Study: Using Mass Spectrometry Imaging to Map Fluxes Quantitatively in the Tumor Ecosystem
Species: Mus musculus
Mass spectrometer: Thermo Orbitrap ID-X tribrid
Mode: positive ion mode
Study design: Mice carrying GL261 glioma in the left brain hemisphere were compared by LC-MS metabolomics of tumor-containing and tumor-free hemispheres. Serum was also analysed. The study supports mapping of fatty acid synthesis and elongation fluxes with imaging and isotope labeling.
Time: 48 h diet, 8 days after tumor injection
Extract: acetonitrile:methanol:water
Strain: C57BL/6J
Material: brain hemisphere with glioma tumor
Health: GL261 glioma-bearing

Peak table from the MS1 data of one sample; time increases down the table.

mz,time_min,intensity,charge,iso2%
188.070,15.13,4.7e3,-,-
206.154,15.13,4.4e3,-,-
146.081,15.13,2.4e3,-,-
150.077,15.13,2.1e3,-,-
155.081,15.13,2.0e3,-,-
167.081,15.13,1.9e3,-,-
500.829,15.13,1.5e3,-,-
107.060,15.13,1.4e3,-,-
291.966,15.13,1.1e3,-,-
726.845,15.16,7.8e3,-,-
103.956,15.16,7.6e3,-,-
103.075,15.16,5.0e3,-,-
125.107,15.16,3.4e3,-,-
74.060,15.16,3.3e3,-,-
91.054,15.16,3.1e3,-,-
130.086,15.16,3.1e3,-,-
792.760,15.16,2.7e3,-,-
204.088,15.16,2.0e3,-,-
134.071,15.16,1.8e3,-,-
203.082,15.16,1.5e3,-,-
174.001,15.16,1.2e3,-,-
172.133,15.16,1.2e3,-,-
113.071,15.20,5.9e3,-,-
84.044,15.20,5.7e3,-,-
102.055,15.20,3.5e3,-,-
114.055,15.20,3.1e3,-,-
280.993,15.20,1.5e3,-,-
85.076,15.20,1.5e3,-,-
202.922,15.20,1.5e3,-,-
375.920,15.20,1.4e3,-,-
217.107,15.20,1.3e3,-,-
212.897,15.20,1.2e3,-,-
182.117,15.20,1.2e3,-,-
123.055,15.23,3.8e4,-,-
91.029,15.23,9.4e3,-,-
100.076,15.23,8.7e3,-,-
95.060,15.23,6.4e3,-,-
80.049,15.23,6.4e3,-,-
152.082,15.23,4.2e3,-,-
143.040,15.23,4.1e3,-,-
110.060,15.23,3.9e3,-,-
132.965,15.23,3.3e3,-,-
126.055,15.23,3.1e3,-,-
105.070,15.23,3.0e3,-,-
127.086,15.23,2.4e3,-,-
105.045,15.23,2.4e3,-,-
169.086,15.23,2.2e3,-,-
139.086,15.23,1.8e3,-,-
202.177,15.23,1.8e3,-,-
460.849,15.23,1.7e3,-,-
528.899,15.26,2.1e4,-,-
376.893,15.26,2.1e4,-,-
202.180,15.26,1.8e4,-,-
131.118,15.26,8.0e3,-,-
188.070,15.26,5.5e3,-,-
111.092,15.26,3.4e3,-,-
132.065,15.26,3.0e3,-,-
408.893,15.26,2.4e3,-,-
588.838,15.26,2.2e3,-,-
322.186,15.26,2.0e3,-,-
283.175,15.26,1.7e3,-,-
153.091,15.26,1.3e3,-,-
742.815,15.26,1.3e3,-,-
574.839,15.30,9.7e3,-,-
173.478,15.30,8.1e3,-,-
748.827,15.30,7.3e3,-,-
116.071,15.30,5.1e3,-,-
134.012,15.30,4.7e3,-,-
115.087,15.30,3.5e3,-,-
90.055,15.30,2.8e3,-,-
149.023,15.30,2.3e3,-,-
880.827,15.30,2.2e3,-,-
95.085,15.30,2.1e3,-,-
115.050,15.30,2.0e3,-,-
161.096,15.30,2.0e3,-,-
160.097,15.30,1.7e3,-,-
210.899,15.30,1.4e3,-,-
520.816,15.30,1.4e3,-,-
150.091,15.30,1.4e3,-,-
114.091,15.33,8.8e3,-,-
123.100,15.33,7.0e3,-,-
88.076,15.33,6.2e3,-,-
116.002,15.33,6.2e3,-,-
144.066,15.33,5.1e3,-,-
132.102,15.33,4.2e3,-,-
550.868,15.33,3.8e3,-,-
113.034,15.33,2.1e3,-,-
78.009,15.33,1.9e3,-,-
418.871,15.33,1.6e3,-,-
189.123,15.33,1.6e3,-,-
612.783,15.33,1.2e3,-,-
221.017,15.33,1.2e3,-,-
552.857,15.36,1.3e4,-,-
277.972,15.36,5.6e3,-,-
72.081,15.36,5.4e3,-,-
750.790,15.36,5.4e3,-,-
111.055,15.36,4.6e3,-,-
102.055,15.36,4.3e3,-,-
130.050,15.36,3.4e3,-,-
100.024,15.36,3.0e3,-,-
